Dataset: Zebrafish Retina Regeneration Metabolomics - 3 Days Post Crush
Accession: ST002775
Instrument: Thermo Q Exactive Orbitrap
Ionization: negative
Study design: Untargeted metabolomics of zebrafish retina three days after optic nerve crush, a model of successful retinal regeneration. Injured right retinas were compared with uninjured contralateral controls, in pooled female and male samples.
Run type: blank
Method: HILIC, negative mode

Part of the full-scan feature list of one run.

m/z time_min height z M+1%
139.050 3.85 3.6e4 - -
125.023 3.85 3.3e4 - -
239.913 3.87 2.2e5 - -
465.010 3.87 3.5e4 - -
221.182 3.87 3.4e4 - -
252.865 3.87 3.2e4 - -
162.933 3.88 1.3e5 - -
268.801 3.88 1.2e5 - -
154.880 3.88 1.1e5 - -
173.967 3.88 8.8e4 - -
96.921 3.88 6.7e4 - -
157.944 3.88 5.8e4 - -
197.958 3.88 4.8e4 - -
276.978 3.88 4.3e4 - -
311.169 3.88 3.7e4 - -
142.040 3.88 3.3e4 - -
205.160 3.88 2.6e4 - -
330.920 3.90 2.2e5 1 25
252.942 3.90 1.8e5 - -
176.961 3.90 1.2e5 - -
257.820 3.90 1.0e5 - -
208.845 3.90 9.7e4 - -
136.861 3.90 7.4e4 - -
212.839 3.90 6.7e4 - -
254.939 3.90 5.8e4 - -
259.817 3.90 4.2e4 - -
125.035 3.90 3.9e4 - -
132.945 3.90 3.8e4 - -
146.053 3.90 3.7e4 - -
157.872 3.90 3.6e4 - -
180.041 3.90 3.4e4 - -
210.842 3.92 1.4e5 - -
255.822 3.92 9.5e4 - -
270.799 3.92 8.3e4 - -
266.804 3.92 8.1e4 - -
329.923 3.92 6.3e4 - -
320.063 3.92 5.3e4 - -
198.954 3.94 1.8e5 - -
155.873 3.94 1.0e5 - -
258.922 3.94 7.9e4 - -
183.102 3.94 2.8e4 - -
208.145 3.95 5.9e4 - -
194.910 3.95 5.0e4 - -
312.909 3.95 4.4e4 - -
152.002 3.97 1.7e5 - -
334.798 3.97 1.4e5 - -
171.830 3.99 7.4e4 - -
275.037 3.99 5.7e4 - -
112.921 3.99 5.5e4 - -
212.887 3.99 4.2e4 - -
132.056 3.99 4.1e4 - -
315.894 4.01 2.0e5 - -
337.797 4.01 1.5e5 - -
251.946 4.01 4.2e4 - -
197.903 4.01 4.1e4 - -
236.905 4.01 2.9e4 - -
340.797 4.02 2.2e5 1 18
276.932 4.02 8.8e4 - -
186.158 4.02 3.6e4 - -
158.090 4.02 3.0e4 - -
124.990 4.04 3.6e4 - -
336.899 4.06 1.0e5 - -
294.987 4.06 4.5e4 - -
200.119 4.06 4.2e4 - -
277.181 4.06 3.9e4 - -
322.023 4.08 1.1e5 - -
270.943 4.08 9.8e4 - -
292.881 4.08 7.5e4 - -
312.014 4.08 4.9e4 - -
112.998 4.08 3.4e4 - -
324.020 4.08 3.2e4 - -
196.904 4.09 1.8e5 - -
144.020 4.09 4.8e4 - -
174.828 4.09 3.8e4 - -
161.943 4.09 2.6e4 - -
346.067 4.11 8.1e4 - -
267.074 4.11 6.0e4 - -
368.861 4.11 5.9e4 - -
287.970 4.11 4.0e4 - -
269.213 4.11 3.6e4 - -
338.796 4.13 1.6e5 - -
137.990 4.13 4.2e4 - -
170.082 4.15 1.5e5 - -
336.796 4.15 8.5e4 - -
158.910 4.16 4.3e4 - -
177.905 4.16 3.6e4 - -
141.055 4.16 3.2e4 - -
136.898 4.16 3.1e4 - -
197.048 4.16 3.1e4 - -
212.928 4.18 5.0e4 - -
156.925 4.18 4.4e4 - -
200.119 4.18 3.7e4 - -
201.113 4.18 3.6e4 - -
215.877 4.20 1.1e5 - -
168.831 4.20 9.6e4 - -
69.008 4.20 4.4e4 - -
176.895 4.20 4.0e4 - -
168.030 4.20 3.1e4 - -
236.905 4.20 2.6e4 - -
166.834 4.22 2.5e5 - -
317.831 4.22 6.4e4 - -
212.887 4.22 3.8e4 - -
158.910 4.22 3.6e4 - -
157.061 4.22 3.4e4 - -
132.945 4.22 3.4e4 - -
194.910 4.23 5.3e4 - -
187.107 4.23 4.0e4 - -
312.909 4.23 4.0e4 - -
157.872 4.23 3.5e4 - -
220.960 4.23 3.1e4 - -
234.907 4.23 3.0e4 - -
156.920 4.23 3.0e4 - -
120.016 4.23 2.8e4 - -
247.797 4.25 3.1e4 - -
138.859 4.27 4.3e4 - -
209.823 4.27 4.1e4 - -
146.035 4.27 3.1e4 - -
164.837 4.29 2.4e5 - -
166.836 4.29 1.8e5 - -
154.928 4.29 1.3e5 - -
315.834 4.29 1.1e5 - -
186.887 4.29 5.2e4 - -
161.842 4.29 3.9e4 - -
473.283 4.29 3.2e4 - -
191.858 4.30 8.2e4 - -
205.160 4.30 3.4e4 - -
348.843 4.30 3.4e4 - -
291.894 4.30 3.1e4 - -
290.884 4.32 1.3e5 - -
187.884 4.32 1.2e5 - -
131.956 4.32 4.6e4 - -
379.253 4.32 3.4e4 - -
276.978 4.32 2.8e4 - -
325.185 4.32 2.8e4 - -
216.013 4.32 2.7e4 - -
177.903 4.34 9.7e4 - -
130.095 4.34 4.7e4 - -
193.854 4.34 4.0e4 - -
412.815 4.34 3.6e4 - -
189.861 4.35 1.3e5 - -
168.890 4.35 1.2e5 - -
169.831 4.35 9.4e4 - -
209.787 4.35 6.1e4 - -
214.880 4.35 5.4e4 - -
236.905 4.35 2.8e4 - -
96.969 4.37 1.6e5 - -
175.001 4.37 1.4e5 - -
350.851 4.37 1.3e5 - -
172.830 4.37 1.0e5 - -
189.881 4.37 8.1e4 - -
170.887 4.37 7.5e4 - -
410.818 4.37 6.3e4 - -
162.933 4.37 4.9e4 - -
207.790 4.37 4.8e4 - -
212.880 4.37 4.1e4 - -
142.040 4.37 3.7e4 - -
116.936 4.37 3.4e4 - -
125.023 4.37 3.1e4 - -
157.872 4.37 3.0e4 - -
167.065 4.37 2.8e4 - -
196.902 4.39 2.4e5 - -
174.946 4.39 1.3e5 - -
352.848 4.39 7.2e4 - -
316.983 4.39 6.0e4 - -
174.828 4.39 5.8e4 - -
144.866 4.39 4.6e4 - -
332.885 4.39 3.7e4 - -
105.045 4.39 3.3e4 - -
335.903 4.39 3.0e4 - -
170.833 4.41 2.2e5 - -
132.923 4.41 2.1e5 - -
192.856 4.41 1.5e5 - -
168.836 4.41 1.4e5 - -
265.853 4.41 6.6e4 - -
116.941 4.41 6.2e4 - -
245.800 4.41 5.4e4 - -
172.831 4.41 4.6e4 - -
216.880 4.41 4.5e4 - -
257.961 4.41 4.2e4 - -
494.829 4.41 3.8e4 - -
269.249 4.41 3.7e4 - -
294.943 4.41 3.4e4 - -
398.900 4.42 6.7e4 - -
512.839 4.42 6.3e4 - -
237.953 4.42 5.0e4 - -
168.043 4.42 4.2e4 - -
452.873 4.42 3.8e4 - -
221.182 4.42 3.7e4 - -
232.976 4.42 3.4e4 - -
427.841 4.42 3.3e4 - -
143.034 4.42 3.0e4 - -
463.013 4.42 2.8e4 - -
314.928 4.44 2.0e5 - -
312.899 4.44 2.0e5 - -
234.922 4.44 1.9e5 - -
434.862 4.44 1.8e5 1 28
334.939 4.44 1.5e5 1 19
293.892 4.44 1.4e5 - -
392.906 4.44 1.0e5 - -
370.924 4.44 8.0e4 - -
293.946 4.44 5.4e4 - -
572.807 4.44 4.9e4 - -
374.855 4.44 3.9e4 - -
186.158 4.44 3.7e4 - -
269.213 4.44 3.5e4 - -
470.829 4.44 3.4e4 - -
294.889 4.46 1.0e5 - -
158.942 4.46 3.8e4 - -
208.098 4.46 3.2e4 - -
264.161 4.48 4.4e4 - -
156.920 4.48 3.2e4 - -
136.966 4.48 3.2e4 - -
121.040 4.49 2.3e5 - -
211.931 4.49 1.4e5 - -
212.929 4.49 1.1e5 - -
179.997 4.49 5.2e4 - -
447.849 4.49 4.2e4 - -
367.886 4.49 4.0e4 - -
128.998 4.49 3.3e4 - -
166.050 4.49 2.9e4 - -
366.878 4.49 2.9e4 - -
165.022 4.51 1.7e5 - -
156.912 4.51 1.5e5 - -
365.889 4.51 8.6e4 - -
120.016 4.51 7.6e4 - -
121.013 4.51 6.3e4 - -
158.910 4.51 6.3e4 - -
87.019 4.51 6.2e4 - -
162.077 4.51 6.2e4 - -
197.048 4.51 6.1e4 - -
155.004 4.51 5.1e4 - -
125.035 4.51 4.5e4 - -
344.871 4.51 4.3e4 - -
191.092 4.51 3.7e4 - -
180.037 4.53 6.3e4 - -
230.917 4.53 5.9e4 - -
76.969 4.53 5.9e4 - -
102.956 4.53 5.7e4 - -
137.046 4.53 5.0e4 - -
223.029 4.53 3.3e4 - -
96.975 4.53 3.3e4 - -
524.827 4.53 3.2e4 - -
147.946 4.53 2.7e4 - -
218.963 4.55 2.4e5 - -
68.013 4.55 1.1e5 - -
442.868 4.55 9.3e4 - -
154.998 4.55 5.9e4 - -
252.925 4.55 3.5e4 - -
69.008 4.55 3.5e4 - -
122.975 4.55 3.4e4 - -
113.035 4.55 2.9e4 - -
366.887 4.56 2.1e5 - -
428.839 4.56 1.5e5 1 39
446.849 4.56 1.3e5 - -
290.906 4.56 6.8e4 - -
270.899 4.56 5.8e4 - -
139.050 4.56 4.7e4 - -
194.111 4.56 4.0e4 - -
155.946 4.56 3.8e4 - -
267.850 4.56 3.0e4 - -
196.025 4.58 1.0e5 - -
289.909 4.58 1.0e5 - -
154.061 4.58 8.5e4 - -
210.938 4.58 6.1e4 - -
240.946 4.58 5.3e4 - -
259.972 4.58 5.0e4 - -
146.035 4.58 3.3e4 - -
157.061 4.58 2.6e4 - -
374.328 4.58 2.6e4 - -
328.960 4.60 1.0e5 - -
348.876 4.60 7.0e4 - -
332.941 4.60 6.2e4 - -
448.847 4.60 6.0e4 - -
252.884 4.60 3.6e4 - -
254.882 4.60 3.1e4 - -
393.905 4.60 3.0e4 - -
135.970 4.60 2.9e4 - -
275.881 4.60 2.9e4 - -
196.994 4.62 2.3e5 - -
237.953 4.62 1.7e5 - -
122.035 4.62 1.4e5 - -
346.879 4.62 1.4e5 - -
268.902 4.62 1.1e5 - -
252.979 4.62 1.1e5 - -
278.001 4.62 9.6e4 - -
300.022 4.62 8.7e4 - -
242.080 4.62 7.0e4 - -
391.909 4.62 6.2e4 - -
234.959 4.62 5.6e4 - -
330.957 4.62 4.9e4 - -
410.919 4.62 4.6e4 - -
413.930 4.62 4.3e4 - -
355.979 4.62 4.1e4 - -
444.865 4.62 4.0e4 - -
190.859 4.62 3.4e4 - -
269.249 4.62 3.2e4 - -
221.182 4.62 3.1e4 - -
168.030 4.62 3.1e4 - -
164.035 4.62 3.1e4 - -
117.045 4.62 2.7e4 - -
88.003 4.62 2.3e4 - -
317.942 4.63 4.7e4 - -
146.053 4.63 3.1e4 - -
136.935 4.63 3.1e4 - -
374.895 4.65 1.5e5 1 19
430.836 4.65 7.5e4 - -
372.866 4.65 6.6e4 - -
178.972 4.65 4.3e4 - -
414.888 4.65 3.4e4 - -
394.906 4.65 3.2e4 - -
156.920 4.65 2.8e4 - -
314.931 4.67 1.8e5 - -
300.913 4.67 4.5e4 - -
170.091 4.67 3.7e4 - -
232.976 4.69 3.9e4 - -
101.980 4.69 2.9e4 - -
192.958 4.70 1.2e5 - -
168.836 4.70 9.3e4 - -
231.979 4.70 6.6e4 - -
284.991 4.70 6.3e4 - -
353.944 4.70 5.3e4 - -
209.004 4.70 4.2e4 - -
128.004 4.70 2.9e4 - -
247.171 4.70 2.7e4 - -
166.993 4.70 2.3e4 - -
99.925 4.72 2.0e5 - -
274.918 4.72 4.1e4 - -
511.933 4.72 2.0e4 - -
125.899 4.74 1.1e5 - -
264.855 4.74 5.9e4 - -
161.935 4.74 5.5e4 - -
435.947 4.74 3.8e4 - -
292.935 4.74 3.6e4 - -
103.956 4.74 3.6e4 - -
179.071 4.74 2.6e4 - -
216.979 4.74 2.6e4 - -
123.901 4.76 2.3e5 - -
160.943 4.76 1.2e5 - -
125.898 4.76 7.6e4 - -
302.964 4.76 5.0e4 - -
176.970 4.76 3.6e4 - -
176.950 4.76 3.6e4 - -
127.896 4.76 3.5e4 - -
115.948 4.76 3.0e4 - -
304.959 4.76 2.1e4 - -
220.960 4.77 1.4e5 - -
392.966 4.77 1.1e5 - -
293.933 4.77 5.9e4 - -
191.984 4.77 4.1e4 - -
214.924 4.77 3.7e4 - -
425.855 4.77 3.2e4 - -
369.919 4.77 2.8e4 - -
251.149 4.77 2.5e4 - -
400.978 4.77 2.5e4 - -
384.967 4.77 2.1e4 - -
238.969 4.79 2.5e5 - -
232.869 4.79 1.7e5 - -
221.958 4.79 1.6e5 - -
177.968 4.79 1.2e5 - -
233.867 4.79 9.0e4 - -
213.926 4.79 8.7e4 - -
303.962 4.79 5.6e4 - -
211.919 4.79 5.3e4 - -
529.906 4.79 4.8e4 - -
238.836 4.79 4.8e4 - -
215.981 4.79 4.1e4 - -
229.930 4.79 3.5e4 - -
530.904 4.79 3.4e4 - -
434.885 4.79 3.3e4 - -
186.887 4.79 3.3e4 - -
119.932 4.79 3.3e4 - -
332.795 4.79 3.1e4 - -
266.851 4.79 2.8e4 - -
447.903 4.81 1.9e5 - -
448.901 4.81 1.6e5 - -
446.905 4.81 1.2e5 - -
449.899 4.81 7.5e4 1 48
240.969 4.81 6.8e4 - -
222.956 4.81 6.1e4 - -
423.859 4.81 4.4e4 - -
238.913 4.81 3.8e4 - -
318.981 4.81 3.3e4 - -
190.986 4.81 3.0e4 - -
163.076 4.81 2.9e4 - -
433.888 4.81 2.7e4 - -
208.825 4.81 2.6e4 - -
175.962 4.81 2.0e4 - -
158.935 4.83 8.9e4 - -
234.865 4.83 6.9e4 - -
158.942 4.83 5.7e4 - -
410.939 4.83 2.3e4 - -
99.925 4.84 2.5e5 - -
135.894 4.84 1.2e5 - -
218.852 4.84 3.6e4 - -
115.020 4.84 3.3e4 - -
294.832 4.84 3.2e4 - -
324.822 4.84 2.3e4 - -
136.016 4.84 2.0e4 - -
348.866 4.86 2.3e5 - -
194.901 4.86 6.2e4 - -
